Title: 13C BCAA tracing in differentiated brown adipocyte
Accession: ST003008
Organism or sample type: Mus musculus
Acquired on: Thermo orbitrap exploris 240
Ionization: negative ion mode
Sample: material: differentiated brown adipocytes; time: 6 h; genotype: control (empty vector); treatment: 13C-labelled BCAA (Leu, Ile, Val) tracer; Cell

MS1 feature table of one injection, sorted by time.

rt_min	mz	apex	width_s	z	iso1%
2.61	112.004	2.3e5	77	-	-
2.61	114.995	2.0e5	27	-	-
2.61	285.010	2.0e5	20	-	-
2.61	182.040	1.9e5	12	-	-
2.61	199.014	1.7e5	17	-	-
2.61	238.938	1.7e5	21	-	-
2.61	161.914	1.5e5	31	-	-
2.61	171.043	1.4e5	6	-	-
2.61	253.040	1.2e5	42	-	-
2.61	96.009	9.8e4	37	-	-
2.61	243.899	9.7e4	22	-	-
2.61	126.905	9.6e4	59	-	-
2.61	408.893	8.2e4	19	-	-
2.63	307.005	8.7e5	22	-	-
2.63	203.086	4.0e5	17	-	-
2.63	278.052	1.6e5	23	-	-
2.63	225.044	1.6e5	23	-	-
2.63	255.968	1.3e5	13	-	-
2.63	392.919	1.2e5	14	-	-
2.63	736.006	1.2e5	20	-	-
2.63	275.046	1.2e5	13	-	-
2.63	138.985	9.0e4	14	-	-
2.63	338.042	8.4e4	19	-	-
2.63	293.042	8.3e4	14	-	-
2.64	322.979	1.9e5	23	-	-
2.64	228.045	9.7e4	22	-	-
2.64	202.977	9.1e4	11	-	-
2.64	229.945	8.4e4	16	-	-
2.64	263.041	8.0e4	7	-	-
2.64	443.089	7.8e4	5	-	-
2.64	93.973	7.8e4	13	-	-
2.66	212.981	6.9e5	22	-	-
2.66	90.019	6.4e5	21	-	-
2.66	203.086	4.1e5	21	-	-
2.66	195.945	2.8e5	22	-	-
2.66	384.098	1.4e5	17	-	-
2.66	197.942	1.1e5	9	-	-
2.66	323.916	1.0e5	10	-	-
2.66	283.042	8.8e4	14	-	-
2.66	244.897	7.6e4	12	-	-
2.66	391.982	7.6e4	23	-	-
2.66	383.940	7.5e4	21	-	-
2.66	200.945	7.2e4	10	-	-
2.67	307.942	3.3e5	21	-	-
2.67	498.290	2.8e5	16	1	32
2.67	86.998	2.3e5	8	-	-
2.67	133.078	1.9e5	10	-	-
2.67	280.923	1.2e5	17	-	-
2.67	199.011	1.1e5	20	-	-
2.67	83.025	1.0e5	15	-	-
2.67	109.942	9.8e4	51	-	-
2.67	201.071	9.7e4	21	-	-
2.67	138.986	9.6e4	14	-	-
2.67	202.054	8.8e4	10	-	-
2.67	339.129	8.7e4	17	-	-
2.67	224.960	7.9e4	20	-	-
2.67	300.959	7.1e4	14	-	-
2.68	247.985	1.0e6	20	1	8
2.68	298.963	4.6e5	18	-	-
2.68	180.034	3.9e5	7	-	-
2.68	79.957	2.7e5	12	-	-
2.68	432.977	1.0e5	20	-	-
2.68	332.963	8.2e4	20	-	-
2.68	223.046	7.9e4	23	-	-
2.68	95.025	7.7e4	40	-	-
2.70	357.982	2.0e5	18	-	-
2.70	187.960	1.4e5	25	-	-
2.70	263.959	1.4e5	14	-	-
2.70	88.015	1.1e5	5	-	-
2.70	184.986	1.1e5	32	-	-
2.70	276.981	9.5e4	15	-	-
2.70	323.198	9.4e4	20	-	-
2.70	247.090	8.2e4	13	-	-
2.71	195.088	6.8e5	11	1	10
2.71	223.082	4.6e5	11	1	13
2.71	131.071	4.4e5	31	-	-
2.71	203.087	3.5e5	16	-	-
2.71	250.057	1.1e5	11	-	-
2.71	259.990	7.8e4	12	-	-
2.71	173.040	7.0e4	10	-	-
2.73	202.085	8.6e5	18	1	7
2.73	105.019	2.2e5	13	-	-
2.73	267.072	1.9e5	12	-	-
2.73	308.008	1.4e5	22	-	-
2.73	154.037	1.3e5	19	-	-
2.73	160.941	8.6e4	24	-	-
2.73	113.007	8.6e4	28	-	-
2.73	290.969	6.9e4	17	-	-
2.74	281.984	2.6e5	23	-	-
2.74	182.997	2.4e5	24	-	-
2.74	237.055	1.2e5	10	-	-
2.74	213.984	8.6e4	18	-	-
2.74	136.088	8.0e4	23	-	-
2.76	198.010	6.3e5	23	-	-
2.76	165.078	2.3e5	11	-	-
2.76	86.025	2.2e5	25	-	-
2.76	417.003	1.9e5	21	-	-
2.76	215.033	1.2e5	11	-	-
2.76	202.110	8.1e4	11	-	-
2.77	177.023	2.9e5	22	1	12
2.77	239.077	1.6e5	11	-	-
2.77	483.273	1.2e5	18	-	-
2.77	227.202	9.4e4	11	-	-
2.79	202.074	7.5e5	15	-	-
2.79	116.929	6.0e5	5	-	-
2.79	254.965	1.8e5	25	-	-
2.79	86.989	9.5e4	19	-	-
2.79	285.119	9.0e4	11	-	-
2.80	202.090	2.2e5	12	-	-
2.80	282.047	7.6e4	22	-	-
2.80	305.944	7.1e4	22	-	-
2.82	176.002	3.7e5	12	-	-
2.82	481.257	2.6e5	17	1	29
2.82	202.069	2.5e5	5	-	-
2.82	99.009	2.2e5	13	-	-
2.82	244.041	1.4e5	9	-	-
2.82	341.040	8.5e4	26	-	-
2.82	281.151	7.0e4	28	-	-
2.82	194.856	7.0e4	31	-	-
2.83	179.035	2.5e5	4	-	-
2.83	159.969	8.1e4	10	-	-
2.85	202.086	6.1e5	17	-	-
2.85	87.004	3.8e5	7	-	-
2.85	114.020	2.7e5	12	-	-
2.85	147.066	1.9e5	22	-	-
2.85	272.993	1.4e5	21	-	-
2.85	87.022	1.0e5	8	-	-
2.85	304.005	8.2e4	8	-	-
2.85	322.047	7.4e4	44	-	-
2.85	289.902	7.3e4	31	-	-
2.86	294.083	8.0e5	11	1	17
2.86	144.967	4.5e5	29	-	-
2.86	237.062	4.5e5	21	-	-
2.86	242.044	4.4e5	10	1	9
2.86	269.063	4.3e5	11	1	10
2.86	87.015	2.3e5	20	-	-
2.86	87.014	2.1e5	8	-	-
2.86	300.988	1.8e5	21	-	-
2.86	323.107	1.4e5	10	-	-
2.86	183.044	7.0e4	4	-	-
2.87	257.015	1.7e5	21	-	-
2.87	253.031	1.2e5	46	-	-
2.87	443.089	7.1e4	13	-	-
2.89	202.088	3.1e5	17	-	-
2.89	179.038	2.3e5	13	-	-
2.89	127.001	2.2e5	24	-	-
2.89	185.022	2.1e5	29	-	-
2.90	244.998	2.2e5	21	-	-
2.90	279.010	1.5e5	20	-	-
2.90	418.069	1.5e5	13	-	-
2.90	289.102	1.3e5	11	-	-
2.90	228.161	9.4e4	7	-	-
2.90	212.041	9.1e4	16	-	-
2.90	284.107	8.5e4	12	-	-
2.90	218.989	8.2e4	13	-	-
2.90	114.936	8.2e4	11	-	-
2.90	187.019	6.9e4	35	-	-
2.92	229.020	2.1e5	26	-	-
2.92	262.057	2.1e5	24	-	-
2.92	127.017	7.7e4	16	-	-
2.93	119.947	4.8e5	41	-	-
2.93	166.014	1.3e5	3	-	-
2.95	182.013	8.3e4	7	-	-
2.95	231.028	7.6e4	8	-	-
2.96	283.104	7.2e5	10	-	-
2.96	116.929	5.5e5	8	-	-
2.96	240.036	4.5e5	51	-	-
2.96	258.083	1.4e5	10	-	-
2.96	149.028	1.3e5	12	-	-
2.97	76.040	6.5e5	2	-	-
2.97	84.009	5.1e5	28	-	-
2.97	251.015	1.2e5	19	-	-
2.97	163.040	9.0e4	12	-	-
2.97	345.093	7.2e4	7	-	-
2.99	91.040	1.7e5	11	-	-
2.99	282.009	1.4e5	9	-	-
2.99	193.026	8.8e4	22	-	-
3.00	320.074	2.5e5	8	-	-
3.00	75.036	1.0e5	7	-	-
3.01	257.078	3.1e5	7	-	-
3.01	143.071	1.7e5	12	-	-
3.01	128.018	9.3e4	8	-	-
3.01	238.093	9.1e4	11	-	-
3.03	117.019	6.3e5	22	-	-
3.03	159.030	6.3e5	22	-	-
3.03	199.038	1.8e5	11	-	-
3.03	293.055	1.7e5	7	-	-
3.03	332.147	1.2e5	9	-	-
3.03	434.991	7.1e4	12	-	-
3.04	166.015	1.8e5	4	-	-
3.04	257.113	1.7e5	10	-	-
3.04	241.093	1.3e5	11	-	-
3.04	202.027	1.2e5	20	-	-
3.04	72.009	1.0e5	28	-	-
3.04	259.044	7.2e4	20	-	-
3.06	122.073	9.3e5	8	-	-
3.06	365.117	1.3e5	18	-	-
3.06	503.207	1.2e5	7	-	-
3.06	232.979	9.7e4	15	-	-
3.07	117.056	5.0e5	8	-	-
3.07	99.009	4.1e5	22	-	-
3.07	223.020	1.9e5	17	-	-
3.07	143.991	1.8e5	16	-	-
3.07	254.961	1.2e5	16	-	-
3.08	177.040	9.0e5	23	-	-
3.08	172.958	6.2e5	16	-	-
3.08	156.991	3.0e5	19	-	-
3.08	164.065	2.7e5	9	-	-
3.08	389.115	2.0e5	10	1	19
3.08	243.096	1.9e5	14	-	-
3.08	392.090	1.6e5	11	1	19
3.08	485.160	1.4e5	8	-	-
3.08	309.108	1.3e5	10	-	-
3.08	235.974	1.3e5	21	-	-
3.08	239.970	1.2e5	26	-	-
3.08	281.089	9.2e4	9	-	-
3.10	204.067	4.5e5	7	1	15
3.10	287.086	4.4e5	20	1	19
3.10	120.057	3.9e5	20	-	-
3.10	190.018	3.4e5	6	-	-
3.10	300.040	2.5e5	15	-	-
3.10	158.061	1.6e5	32	-	-
3.10	169.062	1.1e5	12	-	-
3.10	267.109	9.8e4	11	-	-
3.10	179.035	8.5e4	4	-	-
3.11	166.014	1.6e5	3	-	-
3.11	403.100	1.3e5	10	-	-
3.11	314.928	8.7e4	16	-	-
3.12	129.019	2.5e5	23	-	-
3.12	106.041	2.4e5	31	-	-
3.12	119.017	2.2e5	21	-	-
3.12	232.925	1.8e5	18	-	-
3.12	99.006	1.4e5	15	-	-
3.14	149.046	2.6e5	18	-	-
3.14	156.999	1.2e5	22	-	-
3.15	201.026	8.6e5	21	1	7
3.15	209.067	1.6e5	12	-	-
3.15	166.015	1.4e5	9	-	-
3.15	135.045	1.4e5	23	-	-
3.15	235.182	8.8e4	23	-	-
3.15	104.062	8.7e4	12	-	-
3.15	173.957	7.3e4	16	-	-
3.17	179.038	3.6e5	20	-	-
3.17	341.145	1.7e5	10	1	17
3.17	142.020	1.5e5	20	-	-
3.17	156.001	1.4e5	22	-	-
3.17	109.041	1.3e5	21	-	-
3.17	196.994	1.2e5	16	-	-
3.17	101.981	1.2e5	20	-	-
3.17	154.947	1.0e5	16	-	-
3.18	129.056	4.0e5	13	1	7
3.18	209.969	1.8e5	9	-	-
3.18	181.072	1.8e5	7	-	-
3.18	113.991	1.5e5	14	-	-
3.18	299.006	7.3e4	17	-	-
3.19	119.947	9.0e5	14	-	-
3.19	167.837	2.4e5	6	-	-
3.19	236.992	1.8e5	16	-	-
3.19	121.051	1.7e5	7	-	-
3.19	225.927	1.5e5	27	-	-
3.19	141.056	1.4e5	6	-	-
3.19	159.103	1.0e5	12	-	-
3.19	223.059	7.7e4	5	-	-
3.19	112.023	7.1e4	19	-	-
3.21	97.066	2.9e5	7	-	-
3.21	204.924	1.2e5	39	-	-
3.22	177.906	1.2e5	5	-	-
3.22	179.903	9.7e4	5	-	-
3.22	198.908	8.8e4	5	-	-
3.23	305.097	9.7e5	4	1	17
3.23	121.944	4.1e5	7	-	-
3.23	116.973	3.5e5	11	-	-
3.23	344.119	1.6e5	12	-	-
3.23	247.022	1.4e5	11	-	-
3.23	365.070	1.1e5	16	-	-
3.23	135.921	1.0e5	6	-	-
3.23	182.950	1.0e5	6	-	-
3.23	118.970	1.0e5	16	-	-
3.23	157.027	8.6e4	6	-	-
3.23	331.117	7.3e4	3	-	-
3.25	304.113	5.9e5	5	1	13
3.25	317.101	5.7e5	6	1	11
3.25	370.108	5.3e5	6	1	17
3.25	176.039	3.9e5	12	-	-
3.25	223.082	3.7e5	6	-	-
3.25	226.012	2.8e5	13	-	-
3.25	150.887	2.8e5	6	-	-
3.25	260.035	2.4e5	7	1	13
3.25	171.889	2.2e5	6	-	-
3.25	173.004	2.0e5	4	-	-
3.25	192.959	1.8e5	6	-	-
3.25	225.026	1.7e5	4	-	-
3.25	176.981	1.5e5	6	-	-
3.25	223.029	1.5e5	5	-	-
3.25	166.062	1.3e5	32	-	-
3.25	173.886	1.2e5	5	-	-
3.25	367.108	1.2e5	4	-	-
3.25	210.842	1.1e5	5	-	-
3.25	214.029	9.9e4	50	-	-
3.25	195.945	9.5e4	6	-	-
3.25	350.081	9.5e4	4	-	-
3.25	329.153	9.2e4	14	-	-
3.25	321.092	8.2e4	4	-	-
3.25	190.026	7.9e4	24	-	-
3.25	208.845	7.7e4	5	-	-
3.25	173.829	7.6e4	16	-	-
3.25	257.043	7.1e4	7	-	-
3.25	204.825	7.1e4	6	-	-
3.26	130.957	4.1e5	10	-	-
3.26	128.999	3.8e5	5	-	-
3.26	498.290	3.5e5	5	1	26
3.26	152.884	2.8e5	5	-	-
3.26	130.996	2.4e5	6	-	-
3.26	228.028	1.9e5	16	-	-
3.26	132.954	1.4e5	10	-	-
3.26	229.012	1.3e5	8	-	-
3.26	161.036	1.3e5	15	-	-
3.26	301.070	1.1e5	6	-	-
3.26	228.010	1.0e5	11	-	-
3.26	483.273	9.1e4	2	-	-
3.26	340.089	8.9e4	5	-	-
3.26	256.994	8.5e4	5	-	-
3.26	168.914	8.4e4	7	-	-
3.26	268.801	8.1e4	4	-	-
3.26	154.881	7.9e4	5	-	-
3.26	254.997	7.8e4	4	-	-
3.26	220.971	7.6e4	16	-	-
3.26	311.102	7.3e4	7	-	-
3.27	323.107	6.6e5	3	1	15
3.27	108.902	5.0e5	8	-	-
3.27	96.922	3.5e5	10	-	-
3.27	332.059	3.3e5	16	1	13
3.27	110.899	3.1e5	9	-	-
3.27	96.970	2.8e5	12	-	-
3.27	359.083	2.8e5	3	-	-
3.27	163.840	2.5e5	11	-	-
3.27	165.837	2.3e5	12	-	-
3.27	481.257	1.8e5	3	-	-
3.27	197.039	1.1e5	6	-	-
3.27	162.842	9.7e4	13	-	-
3.27	98.967	9.5e4	16	-	-
3.27	202.057	9.0e4	3	-	-
3.27	175.001	7.3e4	9	-	-
3.29	155.911	5.5e5	11	-	-
3.29	144.870	3.3e5	11	-	-
3.29	128.892	2.0e5	23	-	-
3.29	148.864	1.4e5	10	-	-
3.29	159.905	9.4e4	8	-	-
3.29	164.840	8.5e4	8	-	-
3.29	211.002	7.6e4	16	-	-
3.30	202.082	8.6e5	5	1	10
3.30	127.017	8.4e5	20	-	-
3.30	169.834	5.0e5	16	-	-
3.30	157.908	4.3e5	10	-	-
3.30	146.867	3.9e5	8	-	-
3.30	118.001	3.1e5	11	-	-
3.30	130.889	2.1e5	21	1	14
3.30	97.965	1.9e5	14	-	-
3.30	169.007	1.7e5	14	-	-
3.30	287.091	1.2e5	9	-	-
3.30	343.498	7.6e4	11	-	-
3.30	231.028	6.9e4	13	-	-
3.32	167.837	5.3e5	17	-	-
3.32	116.004	4.6e5	11	-	-
3.32	341.073	2.7e5	4	1	16
3.32	217.129	1.3e5	4	-	-
3.32	211.109	7.4e4	5	-	-
3.32	170.833	7.1e4	13	-	-
3.33	509.289	7.1e5	3	1	30
3.33	202.074	3.5e5	5	-	-
3.33	171.832	2.2e5	13	-	-
3.33	222.010	1.4e5	10	-	-
3.33	283.040	9.3e4	7	-	-
3.33	200.932	8.2e4	11	-	-
3.34	100.004	8.8e5	10	-	-
3.34	280.037	1.8e5	7	-	-
3.34	224.008	1.7e5	11	-	-
3.34	171.004	1.7e5	15	-	-
3.34	226.005	1.1e5	9	-	-
3.34	202.089	1.0e5	8	-	-
3.36	129.014	3.2e5	15	-	-
3.36	483.273	1.4e5	3	-	-
3.36	279.052	8.4e4	5	-	-
3.36	281.026	6.9e4	7	-	-
3.37	225.098	5.6e5	10	1	10
3.37	202.072	4.4e5	7	-	-
3.37	481.257	3.4e5	3	-	-
3.37	208.935	2.8e5	21	-	-
3.37	202.087	1.5e5	11	-	-
3.37	210.932	1.3e5	17	-	-
3.37	327.486	1.2e5	20	-	-
3.37	409.986	1.2e5	18	-	-
3.37	286.912	8.8e4	7	-	-
3.37	132.886	8.1e4	20	-	-
3.37	782.340	7.6e4	12	-	-
3.37	847.351	7.5e4	7	-	-
3.37	296.127	7.1e4	4	-	-
3.37	305.977	6.9e4	20	-	-
3.38	215.033	8.1e5	10	1	6
3.38	197.973	6.0e5	21	-	-
